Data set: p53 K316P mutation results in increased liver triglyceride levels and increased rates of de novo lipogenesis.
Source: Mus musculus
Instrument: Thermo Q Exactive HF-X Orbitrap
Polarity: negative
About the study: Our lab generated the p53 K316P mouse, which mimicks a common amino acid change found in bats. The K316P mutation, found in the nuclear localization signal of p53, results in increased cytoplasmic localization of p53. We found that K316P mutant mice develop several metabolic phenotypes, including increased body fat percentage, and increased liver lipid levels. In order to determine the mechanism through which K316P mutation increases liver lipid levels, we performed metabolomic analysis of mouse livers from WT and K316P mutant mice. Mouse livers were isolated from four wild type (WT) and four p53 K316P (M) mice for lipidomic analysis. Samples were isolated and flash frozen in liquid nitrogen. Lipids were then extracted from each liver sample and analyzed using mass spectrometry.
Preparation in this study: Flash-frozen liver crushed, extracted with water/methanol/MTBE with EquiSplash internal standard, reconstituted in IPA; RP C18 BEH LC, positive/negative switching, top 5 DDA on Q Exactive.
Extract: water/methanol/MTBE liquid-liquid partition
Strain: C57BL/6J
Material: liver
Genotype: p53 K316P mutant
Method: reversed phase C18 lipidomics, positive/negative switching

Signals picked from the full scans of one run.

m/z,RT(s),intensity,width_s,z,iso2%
864.5285,339,1.2e5,29,-,-
267.1441,339,1.0e5,21,-,-
361.0099,339,9.4e4,23,-,-
296.9972,339,8.3e4,14,-,-
245.0040,339,7.0e4,10,-,-
375.0068,339,6.9e4,15,-,-
282.9817,339,6.4e4,13,-,-
403.0012,339,5.9e4,12,-,-
463.2894,340,2.8e5,13,1,-
481.0108,340,7.2e4,14,-,-
306.9999,342,9.3e4,13,-,-
370.9945,343,9.1e4,18,-,-
439.0018,343,6.6e4,9,-,-
429.0169,343,6.4e4,11,-,-
218.7464,344,1.8e5,9,-,-
500.0427,344,9.0e4,24,-,-
397.0103,344,8.2e4,21,-,-
1217.8333,345,1.1e5,16,-,-
485.0048,345,8.5e4,11,-,-
240.9900,345,6.8e4,8,-,-
385.0112,345,6.0e4,11,-,-
1799.1122,346,8.9e4,10,-,-
863.5277,347,2.5e5,11,-,-
442.0188,347,8.9e4,17,-,-
284.0204,349,1.1e5,19,-,-
399.0070,349,7.6e4,14,-,-
250.9947,349,6.3e4,22,-,-
363.0069,350,1.1e5,52,-,-
358.9946,350,1.1e5,38,-,-
318.9823,350,9.0e4,52,-,-
515.0149,350,8.3e4,10,-,-
406.9952,350,8.1e4,19,-,-
340.9841,350,6.7e4,15,-,-
423.0078,351,1.2e5,18,-,-
413.0050,351,1.0e5,19,-,-
368.9978,351,9.6e4,63,-,-
348.9911,351,9.4e4,32,-,-
629.0387,351,8.9e4,8,-,-
244.9845,351,7.8e4,22,-,-
389.0047,351,7.0e4,8,-,-
381.1066,352,2.3e5,12,-,-
383.1035,352,1.6e5,12,-,-
454.9950,352,1.3e5,6,-,-
493.0108,352,1.2e5,14,-,-
394.9942,352,9.7e4,13,-,-
404.9970,352,9.0e4,7,-,-
403.0011,352,8.6e4,14,-,-
375.0068,352,7.1e4,16,-,-
459.0085,352,7.0e4,9,-,-
269.0026,352,6.4e4,16,-,-
418.0723,354,1.6e5,10,-,-
505.0113,354,1.2e5,29,-,-
452.9983,354,1.1e5,22,-,-
495.0077,354,1.1e5,21,-,-
470.9889,354,9.6e4,13,-,-
451.0014,354,9.4e4,16,-,-
370.9949,354,7.9e4,15,-,-
637.0110,354,6.9e4,9,-,-
416.0750,355,1.3e5,12,-,-
545.0048,355,1.1e5,16,-,-
469.0294,355,9.7e4,29,-,-
360.9908,355,9.6e4,16,-,-
355.0005,355,9.4e4,22,-,-
284.9973,355,9.3e4,10,-,-
441.0332,355,9.0e4,17,-,-
416.9980,355,8.9e4,29,-,-
502.9959,355,7.9e4,12,-,-
1765.9482,356,1.7e5,61,-,-
310.1779,356,1.5e5,19,-,-
300.9915,356,1.4e5,58,-,-
279.1638,356,1.3e5,15,-,-
677.9829,356,1.3e5,34,-,-
329.0037,356,1.1e5,48,-,-
320.9975,356,1.0e5,29,-,-
467.0139,356,9.6e4,18,-,-
355.0205,356,8.7e4,13,-,-
290.9873,356,8.5e4,14,-,-
439.0021,356,8.2e4,8,-,-
278.9871,356,6.7e4,16,-,-
850.4804,357,5.5e5,8,1,32
866.4750,357,3.2e5,11,1,44
255.2332,357,2.0e5,9,-,-
877.4994,357,1.6e5,9,1,-
356.9982,357,9.8e4,37,-,-
250.9361,357,8.5e4,17,-,-
432.9920,357,8.1e4,29,-,-
246.9999,357,7.4e4,10,-,-
353.2008,359,5.0e5,15,-,-
267.1440,359,1.4e5,13,-,-
332.9979,359,1.3e5,40,-,-
425.2585,359,1.3e5,30,-,-
629.5052,359,1.1e5,13,-,-
421.2270,359,1.1e5,8,-,-
338.9882,359,9.4e4,12,-,-
342.9999,359,9.0e4,15,-,-
862.5898,360,2.4e5,43,-,-
863.5142,360,2.0e5,13,-,-
473.2829,360,1.6e5,15,-,-
365.0039,360,1.1e5,20,-,-
281.0029,360,1.0e5,21,-,-
387.0261,360,9.8e4,19,-,-
487.0016,360,9.1e4,11,-,-
367.0011,360,8.2e4,15,-,-
367.0190,360,8.1e4,11,-,-
407.1220,362,2.1e5,8,-,-
444.0876,362,1.9e5,8,-,-
670.4634,362,1.8e5,20,-,-
442.0907,362,1.7e5,10,-,-
281.2489,362,1.6e5,14,-,-
475.0014,362,9.4e4,14,-,-
308.9976,362,9.1e4,20,-,-
379.0005,362,9.1e4,21,-,-
431.0127,362,8.9e4,14,-,-
463.0021,362,8.2e4,18,-,-
339.0074,362,8.2e4,12,-,-
409.1187,364,1.7e5,7,-,-
485.2798,364,1.6e5,32,-,-
216.9893,364,1.5e5,37,-,-
382.9949,364,1.0e5,17,-,-
316.9840,364,9.8e4,24,-,-
485.0048,364,9.1e4,15,-,-
430.9947,364,8.9e4,19,-,-
380.9974,364,8.9e4,23,-,-
400.9855,364,8.2e4,15,-,-
459.0268,364,8.1e4,26,-,-
254.9865,366,2.1e5,26,-,-
473.0045,366,1.4e5,43,-,-
415.0014,366,1.0e5,20,-,-
596.3944,367,9.4e5,12,1,-
536.3729,367,8.9e5,11,1,-
437.0230,367,1.1e5,16,-,-
361.0098,367,9.5e4,13,-,-
491.3202,367,9.3e4,10,-,-
389.0048,367,7.8e4,20,-,-
324.9910,367,7.4e4,32,-,-
302.2069,369,2.0e5,15,-,-
1265.9820,369,1.5e5,52,-,-
374.9887,369,1.1e5,34,-,-
268.9854,369,1.1e5,12,-,-
439.0010,369,9.5e4,11,-,-
709.1058,369,8.7e4,14,-,-
410.9876,369,7.8e4,13,-,-
669.4598,370,3.5e5,15,-,-
863.5068,370,1.7e5,15,-,-
770.0775,370,9.6e4,22,-,-
533.2926,371,4.9e5,13,1,-
1216.8299,371,1.7e5,119,-,-
1566.9658,371,1.4e5,12,-,-
464.9984,371,1.2e5,49,-,-
395.0137,371,1.1e5,7,-,-
502.9955,371,1.0e5,9,-,-
435.0241,371,9.4e4,13,-,-
550.2830,372,4.2e5,13,1,-
523.2640,372,2.1e5,9,-,-
1202.8401,372,1.7e5,61,-,-
455.0138,372,1.3e5,43,-,-
423.0074,372,1.0e5,18,-,-
442.9948,372,9.8e4,30,-,-
291.0072,372,8.3e4,8,-,-
1185.8344,374,1.0e5,51,-,-
487.0206,374,9.6e4,10,-,-
420.9920,374,9.0e4,26,-,-
406.9945,374,8.6e4,24,-,-
304.9838,375,1.3e5,32,-,-
284.0205,375,1.0e5,22,-,-
296.9972,375,1.0e5,21,-,-
405.0168,375,9.7e4,11,-,-
350.9887,375,9.6e4,57,-,-
316.9840,375,8.0e4,15,-,-
355.0006,376,1.0e5,15,-,-
403.0008,376,8.1e4,22,-,-
310.1781,376,7.1e4,10,-,-
862.6081,377,2.6e5,12,-,-
246.9999,377,1.0e5,21,-,-
235.9260,377,9.0e4,14,-,-
376.9854,377,8.4e4,22,-,-
373.0106,379,1.3e5,85,-,-
505.0113,379,1.0e5,13,-,-
278.9871,379,9.5e4,26,-,-
320.9974,379,7.3e4,7,-,-
508.3416,380,2.1e5,11,-,-
236.9956,380,9.0e4,20,-,-
339.0080,380,7.8e4,13,-,-
345.0153,380,6.9e4,10,-,-
331.0009,381,1.4e5,7,-,-
442.0196,381,1.2e5,17,-,-
347.0126,381,9.3e4,16,-,-
481.0112,381,8.9e4,13,-,-
449.0051,381,7.7e4,11,-,-
415.0198,381,6.4e4,8,-,-
639.5336,383,1.5e5,13,-,-
451.0016,383,6.8e4,8,-,-
1074.7281,384,7.4e4,11,-,-
418.9942,386,1.2e5,11,-,-
710.4265,387,1.7e5,97,-,-
380.9975,387,1.1e5,27,-,-
298.9936,387,1.0e5,7,-,-
404.9983,387,8.5e4,23,-,-
308.9977,387,7.8e4,10,-,-
356.9978,387,7.3e4,14,-,-
805.5107,388,1.3e5,13,-,-
1228.8306,388,1.1e5,8,-,-
435.0069,388,8.1e4,20,-,-
727.4577,388,7.9e4,6,-,-
451.0396,388,7.1e4,9,-,-
218.7415,389,2.8e5,35,-,-
863.5501,389,2.0e5,26,-,-
1566.9660,389,1.1e5,12,-,-
346.9939,389,1.0e5,18,-,-
379.0006,389,1.0e5,16,-,-
297.2436,389,9.1e4,29,-,-
467.3205,390,1.8e5,11,1,-
408.9918,390,1.4e5,16,-,-
302.0309,390,1.1e5,37,-,-
248.9962,390,1.0e5,13,-,-
314.9878,392,9.5e4,34,-,-
479.0146,393,1.0e5,14,-,-
392.9982,393,7.4e4,11,-,-
411.0070,394,1.0e5,42,-,-
479.3205,395,8.6e5,11,1,-
762.5361,395,5.0e5,16,1,-
804.5084,395,2.6e5,11,-,-
432.9920,395,9.8e4,22,-,-
405.0167,395,9.5e4,22,-,-
280.9846,395,7.7e4,13,-,-
653.4650,396,1.8e5,16,-,-
464.9982,396,1.3e5,38,-,-
1666.9592,396,1.1e5,12,-,-
415.0014,396,1.0e5,28,-,-
361.0099,396,9.7e4,38,-,-
364.9846,396,7.9e4,19,-,-
459.0266,396,7.7e4,11,-,-
339.0072,396,6.2e4,11,-,-
257.0045,398,1.1e5,35,-,-
651.0286,398,9.5e4,9,-,-
425.2586,398,9.3e4,25,-,-
555.0084,399,9.5e4,11,-,-
447.0076,399,9.3e4,31,-,-
465.0181,399,8.1e4,7,-,-
915.6003,400,2.0e5,8,1,-
1466.9718,400,1.1e5,15,-,-
451.0192,400,7.7e4,16,-,-
845.0724,401,1.1e5,16,-,-
318.9822,401,1.1e5,39,-,-
629.0391,401,9.1e4,13,-,-
267.1441,401,7.9e4,20,-,-
300.9914,403,1.1e5,15,-,-
453.0170,403,1.1e5,11,-,-
442.0193,403,9.6e4,9,-,-
423.0076,403,9.1e4,12,-,-
370.9949,403,8.5e4,6,-,-
803.5337,404,1.2e5,9,-,-
457.0103,404,1.0e5,8,-,-
487.0200,404,1.0e5,24,-,-
452.9987,404,9.2e4,19,-,-
537.0176,404,8.4e4,12,-,-
435.0242,404,7.3e4,16,-,-
284.9970,404,7.3e4,10,-,-
481.0111,404,6.9e4,6,-,-
492.9915,405,1.2e5,86,-,-
789.4716,405,1.2e5,7,-,-
770.0781,405,9.9e4,12,-,-
282.9814,405,8.1e4,18,-,-
862.6289,406,2.0e5,10,-,-
473.0045,406,1.1e5,9,-,-
268.9855,406,9.4e4,36,-,-
681.0375,407,1.4e5,39,-,-
461.0044,407,1.1e5,47,-,-
487.0010,407,6.7e4,12,-,-
340.9847,408,9.7e4,10,-,-
355.0003,408,7.3e4,8,-,-
419.0131,408,6.8e4,12,-,-
839.4887,410,9.0e5,8,1,-
863.5287,410,2.5e5,17,1,-
650.0515,410,1.4e5,68,-,-
569.0243,410,1.2e5,7,-,-
276.9909,410,1.1e5,14,-,-
392.9977,411,9.5e4,22,-,-
843.0659,411,9.5e4,16,-,-
499.0207,411,9.3e4,19,-,-
433.0102,411,9.2e4,8,-,-
397.0105,411,7.6e4,10,-,-
479.0134,411,7.5e4,8,-,-
341.1094,411,6.2e4,7,-,-
492.3461,412,1.5e5,9,-,-
337.0094,412,9.4e4,18,-,-
523.0012,412,8.8e4,20,-,-
302.2067,414,2.0e5,20,-,-
1198.8185,414,1.4e5,23,-,-
420.9918,414,1.1e5,13,-,-
310.9938,414,7.8e4,20,-,-
863.5116,415,2.2e5,17,-,-
358.9948,415,1.2e5,50,-,-
236.9957,415,1.1e5,9,-,-
368.9975,415,8.1e4,26,-,-
346.1774,416,1.6e5,9,-,-
430.9949,416,1.0e5,21,-,-
376.9850,416,9.1e4,9,-,-
355.0197,416,8.4e4,20,-,-
493.3359,417,3.1e5,12,1,-
440.9994,417,1.1e5,15,-,-
401.0038,417,9.7e4,22,-,-
503.0146,417,9.5e4,17,-,-
389.0047,417,9.0e4,15,-,-
435.0071,417,8.9e4,13,-,-
395.0132,417,8.7e4,11,-,-
405.0157,417,8.7e4,12,-,-
437.0040,417,8.0e4,8,-,-
677.9824,419,1.7e5,62,-,-
1800.1182,419,1.5e5,11,-,-
1466.9752,419,1.2e5,14,-,-
322.9935,419,1.1e5,52,-,-
490.9948,419,1.0e5,12,-,-
384.9919,419,7.3e4,10,-,-
468.9917,419,7.2e4,12,-,-
218.9880,419,6.3e4,6,-,-
286.9931,420,1.5e5,80,-,-
379.0003,420,1.0e5,23,-,-
494.3623,421,4.4e5,9,1,-
336.9913,421,1.1e5,30,-,-
232.9843,421,9.8e4,13,-,-
360.9909,421,8.3e4,10,-,-
475.0194,421,6.9e4,14,-,-
218.7363,423,2.5e5,31,-,-
380.9972,423,1.1e5,13,-,-
316.9840,423,1.0e5,19,-,-
457.0105,423,8.9e4,14,-,-
512.9976,423,7.9e4,8,-,-
332.9978,424,1.2e5,33,-,-
1666.9603,424,1.1e5,9,-,-
569.0245,424,1.1e5,6,-,-
750.5350,425,1.4e5,8,-,-
373.0109,425,1.3e5,47,-,-
778.5049,425,1.2e5,8,-,-
499.0011,425,8.6e4,8,-,-
226.9937,425,7.1e4,8,-,-
284.0201,426,1.2e5,6,-,-
365.0045,426,9.8e4,6,-,-
1217.8310,428,1.7e5,10,-,-
1799.1172,428,1.7e5,24,-,-
356.9976,428,1.5e5,48,-,-
374.9887,428,1.3e5,41,-,-
525.0177,429,1.4e5,87,-,-
382.9952,429,1.2e5,16,-,-
278.9870,429,1.1e5,18,-,-
452.9981,429,8.6e4,11,-,-
445.0106,429,8.2e4,12,-,-
924.4662,430,1.7e5,8,1,-
456.9919,431,1.1e5,11,-,-
394.9946,431,8.1e4,18,-,-
965.4266,433,3.5e5,9,1,-
950.4801,433,2.6e5,8,1,-
919.4232,433,1.7e5,10,-,-
955.3980,433,1.5e5,9,-,-
267.1439,433,1.4e5,12,-,-
348.9909,433,1.1e5,59,-,-
923.4625,434,4.2e5,9,-,-
1001.4783,434,4.1e5,10,1,-
964.4220,434,2.8e5,10,-,-
341.0039,434,1.7e5,38,-,-
957.3971,434,1.6e5,5,-,-
485.0046,434,1.3e5,22,-,-
629.0400,434,1.2e5,11,-,-
298.9936,434,1.1e5,37,-,-
326.9885,434,1.1e5,23,-,-
334.9941,434,9.3e4,12,-,-
606.3847,435,2.9e5,8,-,-
1069.4650,435,2.3e5,10,-,-
218.7427,435,1.8e5,16,-,-
473.0042,435,1.3e5,36,-,-
282.9814,435,1.3e5,23,-,-
492.9913,435,1.2e5,23,-,-
499.0203,435,1.1e5,7,-,-
302.0311,435,7.9e4,12,-,-
357.0162,435,7.0e4,9,-,-
1800.1174,437,1.3e5,11,-,-
455.0140,437,1.2e5,54,-,-
257.0043,437,1.2e5,21,-,-
204.9891,437,1.2e5,43,-,-
605.4071,438,9.0e5,11,1,-
1068.6191,438,2.0e5,7,-,-
463.0013,438,9.6e4,15,-,-
409.1377,439,2.4e5,12,-,-
766.6228,439,2.0e5,7,-,-
446.1034,439,1.7e5,11,-,-
411.1348,439,1.7e5,8,-,-
670.4730,439,1.5e5,9,-,-
264.9906,439,1.5e5,30,-,-
453.0172,439,1.2e5,9,-,-
355.0201,439,1.1e5,15,-,-
283.2646,441,2.5e5,14,-,-
316.9840,441,1.5e5,56,-,-
296.9969,441,1.3e5,18,-,-
350.9883,441,9.8e4,9,-,-
286.9939,441,9.4e4,13,-,-
235.9264,441,8.9e4,9,-,-
862.6276,442,2.0e5,12,-,-
276.9910,442,1.2e5,14,-,-
403.0011,442,1.0e5,13,-,-
405.0168,442,9.9e4,16,-,-
